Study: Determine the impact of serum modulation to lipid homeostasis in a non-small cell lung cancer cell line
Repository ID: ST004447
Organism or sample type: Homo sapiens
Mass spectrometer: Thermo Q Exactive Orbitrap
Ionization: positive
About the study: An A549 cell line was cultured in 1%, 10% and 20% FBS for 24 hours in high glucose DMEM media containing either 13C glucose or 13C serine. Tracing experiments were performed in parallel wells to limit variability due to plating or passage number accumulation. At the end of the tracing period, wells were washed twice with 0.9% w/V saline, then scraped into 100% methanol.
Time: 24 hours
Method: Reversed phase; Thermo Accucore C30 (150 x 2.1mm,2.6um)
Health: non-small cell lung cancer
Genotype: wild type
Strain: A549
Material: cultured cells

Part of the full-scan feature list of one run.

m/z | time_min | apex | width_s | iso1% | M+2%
880.718 | 22.81 | 7.6e6 | 6 | 65 | 21
877.769 | 22.81 | 1.3e6 | 6 | 58 | 88
1025.826 | 22.85 | 1.5e6 | 6 | 67 | 90
949.796 | 22.88 | 4.1e6 | 9 | 57 | -
1001.821 | 22.88 | 1.6e6 | 10 | - | -
976.814 | 23.00 | 1.7e6 | 10 | - | -
899.780 | 23.04 | 4.5e6 | 9 | 57 | -
873.764 | 23.04 | 1.5e6 | 9 | 61 | -
905.800 | 23.04 | 1.3e6 | 16 | 53 | 76
896.770 | 23.04 | 1.3e6 | 17 | - | -
937.795 | 23.08 | 1.7e6 | 7 | 62 | 29
911.780 | 23.11 | 1.6e6 | 7 | 58 | -
1001.826 | 23.14 | 3.7e6 | 6 | 65 | 65
823.749 | 23.14 | 2.2e6 | 12 | 56 | 40
975.811 | 23.16 | 2.8e6 | 7 | - | -
849.764 | 23.17 | 2.4e6 | 15 | - | -
925.796 | 23.18 | 4.2e6 | 18 | 58 | 51
850.767 | 23.20 | 1.4e6 | 14 | - | -
922.785 | 23.20 | 1.2e6 | 18 | - | -
956.765 | 23.40 | 2.0e6 | 7 | 65 | 34
1003.840 | 23.40 | 1.7e6 | 7 | 63 | 71
972.799 | 23.40 | 1.2e6 | 6 | 73 | -
951.810 | 23.41 | 2.8e7 | 7 | 65 | 37
948.800 | 23.41 | 8.9e6 | 6 | 66 | 36
957.829 | 23.42 | 1.6e6 | 8 | 55 | 84
922.785 | 23.44 | 1.2e7 | 7 | 66 | 38
977.825 | 23.44 | 2.6e6 | 11 | 65 | -
930.750 | 23.44 | 2.1e6 | 7 | 65 | 39
925.795 | 23.45 | 3.4e7 | 7 | 66 | 46
931.815 | 23.45 | 1.2e7 | 7 | 60 | 92
929.808 | 23.45 | 9.7e6 | 7 | 72 | -
935.828 | 23.45 | 7.2e6 | 7 | 50 | 50
813.769 | 23.49 | 3.1e7 | 6 | 55 | 14
899.780 | 23.49 | 7.9e6 | 6 | 63 | -
905.800 | 23.49 | 5.3e6 | 6 | 59 | 100
901.790 | 23.49 | 4.7e6 | 6 | - | -
909.813 | 23.49 | 4.2e6 | 6 | 53 | 68
903.794 | 23.49 | 4.1e6 | 6 | 66 | -
818.724 | 23.49 | 2.6e6 | 6 | 51 | -
913.827 | 23.49 | 1.9e6 | 6 | 55 | 85
875.779 | 23.49 | 1.8e6 | 24 | 59 | 51
896.769 | 23.49 | 1.6e6 | 6 | 71 | -
953.826 | 23.67 | 1.2e7 | 7 | 61 | -
898.785 | 23.70 | 2.3e6 | 10 | - | -
927.811 | 23.71 | 1.7e7 | 8 | 66 | 47
924.801 | 23.71 | 6.1e6 | 7 | - | -
931.824 | 23.71 | 4.3e6 | 7 | 60 | 103
935.837 | 23.71 | 4.3e6 | 7 | 53 | 68
932.766 | 23.71 | 1.3e6 | 7 | 63 | 46
901.795 | 23.72 | 5.9e6 | 10 | 61 | -
939.850 | 23.72 | 1.5e6 | 7 | 51 | 42
906.812 | 23.74 | 1.5e6 | 9 | - | -
907.815 | 23.75 | 2.5e6 | 9 | 65 | 100
911.828 | 23.76 | 1.9e6 | 8 | 58 | 74
877.795 | 23.77 | 1.2e7 | 15 | 58 | 31
875.788 | 23.77 | 2.2e6 | 16 | 58 | -
939.811 | 23.79 | 1.5e6 | 8 | 63 | -
857.799 | 23.80 | 6.2e6 | 11 | 62 | 94
855.793 | 23.80 | 5.2e6 | 10 | 68 | -
861.813 | 23.80 | 4.1e6 | 11 | 46 | 57
865.826 | 23.80 | 1.3e6 | 13 | 55 | 70
848.770 | 23.81 | 5.8e6 | 11 | 58 | 33
856.735 | 23.81 | 1.1e6 | 11 | 64 | -
851.780 | 23.82 | 1.5e7 | 11 | 61 | -
843.824 | 23.82 | 1.2e6 | 9 | 46 | 70
825.764 | 23.83 | 6.6e6 | 9 | 61 | 49
831.784 | 23.83 | 5.3e6 | 8 | 59 | 101
979.841 | 23.83 | 4.8e6 | 9 | 62 | 84
835.797 | 23.83 | 4.4e6 | 8 | 51 | 75
829.777 | 23.83 | 4.2e6 | 8 | 69 | -
822.754 | 23.83 | 3.2e6 | 9 | 53 | 32
839.810 | 23.83 | 2.3e6 | 9 | 54 | 81
976.831 | 23.83 | 1.7e6 | 8 | - | -
955.833 | 23.85 | 6.9e6 | 7 | 55 | 44
959.846 | 23.85 | 2.5e6 | 7 | 65 | 99
963.859 | 23.85 | 1.9e6 | 7 | 54 | 62
903.811 | 23.86 | 5.0e6 | 17 | 56 | -
950.816 | 23.86 | 3.3e6 | 7 | - | -
900.800 | 23.86 | 1.8e6 | 8 | - | -
796.738 | 23.87 | 2.5e6 | 7 | 53 | 20
880.804 | 23.88 | 1.7e6 | 17 | - | -
887.828 | 23.89 | 1.4e6 | 16 | 55 | 55
874.785 | 23.90 | 3.5e6 | 16 | - | -
883.815 | 23.90 | 2.1e6 | 16 | 62 | 92
881.808 | 23.90 | 1.9e6 | 16 | 74 | -
893.832 | 24.07 | 1.5e7 | 6 | 60 | 15
898.788 | 24.07 | 1.4e6 | 6 | 56 | -
891.811 | 24.10 | 2.2e6 | 11 | 54 | -
841.801 | 24.14 | 3.2e7 | 7 | 55 | 14
865.795 | 24.14 | 3.6e6 | 9 | 55 | 33
846.756 | 24.14 | 2.8e6 | 6 | 53 | -
862.785 | 24.14 | 1.4e6 | 9 | 55 | 35
953.827 | 24.16 | 1.5e7 | 7 | 63 | 75
919.848 | 24.16 | 9.5e6 | 6 | 61 | 17
950.816 | 24.16 | 3.6e6 | 7 | 68 | 66
959.847 | 24.16 | 2.7e6 | 7 | 58 | 85
963.859 | 24.16 | 1.9e6 | 7 | 53 | 65
926.816 | 24.18 | 2.3e6 | 8 | - | -
839.780 | 24.18 | 1.5e6 | 7 | 43 | -
929.825 | 24.19 | 9.6e6 | 7 | 54 | 59
924.802 | 24.20 | 1.6e6 | 7 | 67 | -
927.812 | 24.22 | 7.2e6 | 6 | 63 | -
933.835 | 24.22 | 4.3e6 | 7 | 56 | 97
937.848 | 24.22 | 3.5e6 | 7 | 50 | 68
905.815 | 24.22 | 2.1e6 | 38 | - | -
941.861 | 24.22 | 1.3e6 | 7 | 49 | 61
911.838 | 24.23 | 1.6e6 | 8 | 57 | 75
907.824 | 24.23 | 1.5e6 | 8 | 63 | 97
810.754 | 24.23 | 1.1e6 | 7 | 52 | 18
867.816 | 24.24 | 2.3e7 | 6 | 58 | 15
872.772 | 24.25 | 2.1e6 | 7 | 54 | -
910.781 | 24.44 | 1.7e6 | 8 | 61 | 44
905.825 | 24.45 | 2.5e7 | 8 | 59 | 39
902.816 | 24.45 | 8.5e6 | 7 | 68 | 37
955.841 | 24.45 | 7.6e6 | 7 | 60 | 58
926.816 | 24.45 | 2.3e6 | 9 | 67 | -
911.845 | 24.45 | 2.1e6 | 16 | 56 | 91
952.831 | 24.45 | 1.9e6 | 8 | - | -
915.859 | 24.45 | 1.2e6 | 17 | 62 | 67
965.874 | 24.45 | 1.2e6 | 8 | 51 | 63
929.826 | 24.49 | 4.6e6 | 10 | 62 | -
884.766 | 24.49 | 2.5e6 | 9 | 64 | 44
893.856 | 24.50 | 3.2e6 | 8 | 45 | 56
897.869 | 24.50 | 1.2e6 | 8 | 45 | 61
879.810 | 24.51 | 4.4e7 | 8 | 63 | 45
569.299 | 24.51 | 2.2e7 | 1125 | - | -
876.801 | 24.51 | 1.8e7 | 7 | 58 | 37
885.830 | 24.51 | 1.7e7 | 7 | 59 | 94
883.823 | 24.51 | 1.4e7 | 7 | 67 | -
889.843 | 24.51 | 1.1e7 | 8 | 49 | 58
931.837 | 24.51 | 3.3e6 | 13 | - | -
935.845 | 24.51 | 1.8e6 | 7 | 68 | 99
939.859 | 24.51 | 1.6e6 | 7 | 56 | 63
932.840 | 24.54 | 1.9e6 | 13 | - | -
580.528 | 24.54 | 1.3e6 | 8 | 43 | 26
853.795 | 24.55 | 2.2e7 | 7 | 62 | 49
859.815 | 24.55 | 1.6e7 | 7 | 62 | 101
863.828 | 24.55 | 1.3e7 | 7 | 55 | 75
857.809 | 24.55 | 1.2e7 | 7 | 72 | -
850.786 | 24.55 | 9.6e6 | 7 | 54 | 34
867.841 | 24.55 | 7.3e6 | 7 | 49 | 70
871.855 | 24.55 | 3.5e6 | 7 | 48 | 69
816.422 | 24.55 | 2.0e6 | 850 | - | -
933.844 | 24.55 | 2.0e6 | 11 | - | -
858.751 | 24.56 | 1.2e6 | 8 | 63 | 54
875.868 | 24.57 | 1.2e6 | 8 | 46 | 56
983.864 | 24.59 | 2.4e6 | 9 | 59 | 47
982.860 | 24.59 | 1.6e6 | 25 | - | -
827.780 | 24.60 | 2.7e6 | 6 | 52 | 44
824.770 | 24.61 | 4.9e6 | 7 | 51 | 19
835.807 | 24.61 | 2.7e6 | 7 | 59 | 92
833.800 | 24.61 | 2.4e6 | 6 | 65 | -
839.820 | 24.61 | 2.2e6 | 7 | 60 | 92
831.793 | 24.61 | 1.8e6 | 6 | 72 | -
843.833 | 24.62 | 1.8e6 | 7 | 51 | 77
688.602 | 24.68 | 5.2e6 | 7 | 49 | 11
369.351 | 24.68 | 1.6e6 | 7 | 26 | -
947.880 | 24.87 | 3.2e6 | 6 | 53 | 17
893.828 | 24.89 | 2.9e6 | 8 | 51 | 40
719.573 | 24.93 | 6.3e6 | 8 | 51 | 14
735.547 | 24.93 | 1.2e6 | 8 | 52 | 16
714.618 | 24.94 | 5.6e7 | 8 | 54 | 16
369.351 | 24.94 | 1.2e7 | 8 | 31 | 4
957.858 | 24.94 | 2.5e6 | 8 | 62 | 75
867.811 | 24.94 | 1.8e6 | 7 | 55 | 43
933.859 | 25.16 | 5.1e6 | 8 | 52 | 62
930.848 | 25.17 | 1.3e6 | 9 | - | -
936.868 | 25.19 | 1.4e6 | 12 | - | -
664.602 | 25.21 | 1.7e6 | 9 | 46 | 10
904.833 | 25.25 | 6.2e6 | 8 | 59 | 48
912.797 | 25.25 | 1.5e6 | 8 | 63 | 57
913.862 | 25.26 | 4.5e6 | 9 | 63 | 101
907.843 | 25.27 | 2.1e7 | 8 | 61 | 54
917.875 | 25.27 | 3.7e6 | 9 | 50 | 60
921.888 | 25.27 | 1.2e6 | 9 | 52 | 57
899.886 | 25.32 | 1.8e6 | 8 | 56 | 69
690.618 | 25.33 | 2.3e7 | 7 | 53 | 13
881.827 | 25.33 | 1.8e7 | 7 | 64 | 58
887.847 | 25.33 | 9.6e6 | 7 | 60 | 107
891.860 | 25.33 | 8.6e6 | 7 | 48 | 70
885.840 | 25.33 | 7.1e6 | 7 | 74 | -
878.817 | 25.33 | 5.2e6 | 7 | 55 | 43
895.873 | 25.33 | 3.8e6 | 7 | 50 | 70
695.572 | 25.33 | 1.9e6 | 7 | 48 | 13
886.783 | 25.33 | 1.2e6 | 8 | 61 | 55
369.351 | 25.36 | 8.3e6 | 12 | 28 | 4
863.838 | 25.41 | 2.6e6 | 6 | 54 | 86
861.832 | 25.41 | 2.2e6 | 6 | 60 | -
867.852 | 25.41 | 2.0e6 | 6 | 51 | 86
568.296 | 25.42 | 7.9e7 | 1115 | - | -
716.634 | 25.42 | 2.0e7 | 7 | 55 | 24
855.812 | 25.42 | 2.8e6 | 6 | 60 | 57
852.802 | 25.42 | 2.6e6 | 7 | 56 | 27
859.825 | 25.42 | 1.6e6 | 7 | 69 | -
871.865 | 25.42 | 1.3e6 | 7 | 54 | 82
721.589 | 25.43 | 1.7e6 | 8 | 55 | 25
742.650 | 25.57 | 8.9e6 | 7 | 53 | 71
647.647 | 25.79 | 2.5e6 | 7 | 39 | 8
640.603 | 25.84 | 6.3e6 | 9 | 46 | 10
1263.171 | 25.84 | 1.2e6 | 6 | 93 | 49
